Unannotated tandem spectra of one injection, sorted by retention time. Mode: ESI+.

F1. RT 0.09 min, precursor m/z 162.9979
80.9452 | 11
84.9598 | 48
98.9554 | 4
102.9702 | 15
115.9701 | 3
116.9661 | 55
120.9808 | 9
134.0124 | 3
135.0079 | 3
138.9861 | 4
139.9821 | 100
140.0298 | 20
140.9825 | 4
143.9968 | 3

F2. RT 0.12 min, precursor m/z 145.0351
56.9653 | 5
84.9598 | 100
85.9632 | 3
97.0076 | 6
102.9702 | 35
120.9808 | 24
121.9661 | 7
122.0192 | 77
138.9914 | 4

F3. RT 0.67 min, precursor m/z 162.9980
80.9451 | 9
84.9598 | 45
98.9557 | 4
102.9702 | 15
105.0335 | 4
115.9700 | 4
116.9661 | 54
120.9808 | 11
134.0121 | 3
138.9862 | 4
139.9821 | 100
140.0297 | 23
140.9825 | 5
143.9967 | 4

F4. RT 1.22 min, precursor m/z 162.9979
61.0111 | 10
75.0265 | 8
80.9452 | 10
84.9597 | 37
98.9555 | 5
102.9701 | 12
105.0333 | 3
116.9661 | 54
120.9807 | 7
134.0123 | 4
138.9846 | 5
139.9821 | 100
140.0297 | 18
140.9820 | 5
143.9967 | 3

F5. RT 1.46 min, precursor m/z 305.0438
72.0810 | 4
220.0283 | 5
238.0386 | 10
253.8819 | 7
256.0493 | 8
264.0174 | 61
282.0280 | 100

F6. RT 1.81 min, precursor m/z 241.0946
52.9726 | 5
84.0806 | 8
194.9426 | 14
217.9595 | 11
241.0946 | 100

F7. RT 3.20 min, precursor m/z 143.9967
56.9652 | 13
70.0127 | 5
79.0180 | 45
84.9598 | 100
88.0232 | 45
97.0076 | 7
97.0283 | 3
102.9702 | 34
120.0235 | 10
120.9808 | 24
121.9661 | 8
122.0192 | 45
134.0125 | 4
138.9915 | 3
143.9970 | 2

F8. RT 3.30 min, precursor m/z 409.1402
70.0654 | 3
148.0731 | 11
180.1017 | 3
202.0838 | 40
327.1674 | 100
328.1712 | 7

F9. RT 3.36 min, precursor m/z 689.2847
55.0549 | 2
70.0655 | 4
86.0965 | 4
164.0704 | 2
180.1015 | 8
285.1588 | 2
287.1400 | 2
299.1372 | 14
303.1715 | 2
329.1486 | 8
330.1592 | 2
343.1648 | 36
344.1725 | 85
345.1765 | 8
464.2149 | 3
466.2326 | 41
467.2393 | 4
469.2551 | 8
513.7078 | 2
519.7452 | 2
565.2992 | 9
591.2248 | 4
591.3177 | 100
592.3187 | 14
689.2859 | 4

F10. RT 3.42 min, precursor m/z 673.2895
271.1437 | 2
285.1582 | 5
343.1651 | 36
344.1729 | 100
345.1763 | 7
469.2566 | 8
548.2045 | 8
673.2898 | 34

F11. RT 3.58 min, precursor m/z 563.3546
72.0809 | 4
81.9895 | 2
86.0966 | 4
88.0053 | 3
180.1008 | 3
207.1954 | 3
361.2374 | 3
371.1252 | 3
563.3585 | 100

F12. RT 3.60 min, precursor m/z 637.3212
86.0968 | 4
120.0805 | 3
140.0683 | 12
142.1320 | 3
271.1430 | 4
285.1617 | 3
343.1656 | 38
344.1728 | 100
345.1751 | 4
469.2561 | 7
637.3237 | 34

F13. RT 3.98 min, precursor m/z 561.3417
109.1015 | 2
140.0681 | 100
141.0714 | 7
346.0035 | 2
561.3398 | 89

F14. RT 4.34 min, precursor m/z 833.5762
143.9044 | 4
152.9245 | 3
211.1488 | 6
311.2012 | 5
335.2365 | 23
353.2475 | 78
355.2639 | 16
371.2145 | 6
371.2576 | 100
389.2686 | 23
615.8102 | 5
657.2015 | 4

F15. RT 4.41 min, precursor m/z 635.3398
140.0680 | 9
148.0734 | 11
202.0837 | 26
204.0631 | 8
206.0785 | 16
327.1677 | 15
331.1622 | 100
332.1656 | 7
390.2976 | 2
635.3326 | 9

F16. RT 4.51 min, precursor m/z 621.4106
72.0811 | 3
96.0806 | 4
108.0808 | 3
140.0677 | 3
186.1122 | 10
204.1230 | 3
214.1071 | 8
232.1174 | 9
355.2632 | 4
372.2897 | 61
373.2931 | 6
390.3001 | 100
391.3027 | 10
396.2899 | 3
409.2739 | 3
486.3183 | 2
513.3663 | 3
531.3759 | 7
603.3988 | 3
621.4107 | 15

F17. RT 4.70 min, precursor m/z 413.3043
67.0545 | 9
69.0702 | 37
81.0698 | 31
83.0856 | 10
93.0696 | 18
95.0854 | 40
105.0698 | 19
107.0856 | 33
109.1012 | 79
119.0854 | 20
121.1011 | 28
123.1166 | 9
133.1010 | 25
135.1163 | 18
145.1012 | 25
147.1168 | 9
159.1170 | 10
161.1327 | 17
173.1327 | 22
199.1480 | 9
201.1273 | 26
261.1490 | 10
285.1853 | 17
313.2152 | 10
377.2841 | 15
395.2563 | 10
395.2958 | 41
413.3089 | 100

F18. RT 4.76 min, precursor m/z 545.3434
93.0697 | 3
109.1012 | 4
140.0683 | 6
235.0717 | 3
238.8024 | 3
374.2654 | 3
412.2516 | 4
477.2521 | 12
527.3358 | 6
545.3491 | 100

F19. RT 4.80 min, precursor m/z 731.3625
61.0736 | 4
123.1178 | 6
144.1230 | 5
148.0733 | 25
158.0944 | 6
170.0275 | 4
186.9047 | 6
190.0840 | 34
202.0834 | 64
315.1668 | 28
327.1665 | 18
367.1617 | 7
370.1785 | 5
376.0533 | 6
411.1608 | 5
439.1852 | 35
447.0582 | 6
492.2465 | 39
617.3320 | 100
618.3354 | 9

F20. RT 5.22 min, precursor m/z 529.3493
95.0858 | 2
133.1005 | 2
140.0682 | 75
159.1896 | 2
345.2406 | 3
361.2363 | 2
391.1787 | 4
411.1973 | 13
429.2088 | 23
447.2179 | 12
470.2328 | 3
483.2248 | 4
488.2294 | 3
493.3304 | 3
511.3417 | 18
529.3552 | 100

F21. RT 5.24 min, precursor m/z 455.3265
81.0690 | 2
109.1000 | 2
393.3260 | 4
413.2661 | 100
414.2693 | 58
415.2712 | 4
437.3156 | 27
438.3178 | 3
455.3260 | 89

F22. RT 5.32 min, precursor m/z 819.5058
413.2656 | 3
429.2303 | 18
430.2369 | 3
447.2414 | 100
448.2454 | 11
470.2560 | 3
819.5083 | 8

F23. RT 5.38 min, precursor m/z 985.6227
126.0914 | 4
180.1019 | 10
206.1169 | 3
345.1815 | 15
416.7257 | 2
435.9384 | 2
470.2631 | 17
490.3299 | 10
508.3427 | 11
532.3423 | 19
550.3524 | 100
551.3561 | 10
568.3651 | 20
595.3526 | 22
657.4244 | 4
675.4370 | 37
676.4404 | 4
693.4489 | 29
694.4492 | 7

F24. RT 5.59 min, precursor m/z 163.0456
72.9375 | 3
84.9597 | 22
100.0240 | 4
102.9702 | 5
105.0336 | 18
113.9637 | 13
116.9659 | 13
117.9798 | 3
118.0349 | 3
122.0192 | 5
131.9740 | 10
138.0343 | 9
139.9820 | 24
140.0296 | 100
163.0459 | 56

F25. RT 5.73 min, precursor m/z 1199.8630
413.2656 | 17
414.2692 | 11
415.2818 | 100
416.2850 | 13

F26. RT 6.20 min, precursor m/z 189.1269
88.9525 | 20
106.9633 | 5
121.9729 | 5
148.9769 | 4
166.0284 | 4
166.9878 | 6
174.1036 | 14
189.1276 | 100

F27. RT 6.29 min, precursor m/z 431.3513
55.0548 | 11
57.0704 | 25
69.0701 | 47
71.0857 | 14
81.0700 | 37
83.0855 | 52
95.0855 | 37
97.1011 | 50
107.0854 | 26
109.1012 | 25
111.1169 | 13
133.1012 | 11
149.0963 | 22
157.1022 | 12
159.1175 | 12
161.0958 | 12
173.1323 | 11
197.1899 | 100
201.1639 | 48
213.1635 | 12
215.1437 | 26
215.1790 | 10
233.1540 | 29
259.1688 | 29
385.3106 | 75
413.2973 | 11
413.3478 | 45
431.3575 | 80

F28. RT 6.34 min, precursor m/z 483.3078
61.9752 | 2
102.8944 | 2
311.2566 | 11
315.1202 | 3
483.3057 | 100

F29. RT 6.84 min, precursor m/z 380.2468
56.9653 | 2
80.9481 | 6
321.2096 | 33
339.2209 | 100
340.2251 | 9
357.2313 | 58
358.2341 | 5
375.2434 | 6
380.2447 | 2

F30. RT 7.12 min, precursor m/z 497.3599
290.2674 | 7
376.1490 | 7
479.3481 | 28
497.3634 | 100

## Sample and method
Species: Rattus norvegicus
Mass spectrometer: maXis
Method: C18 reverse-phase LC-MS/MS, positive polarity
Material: feces
Title: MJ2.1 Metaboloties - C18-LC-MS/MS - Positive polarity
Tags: MJ2.1 metabolites
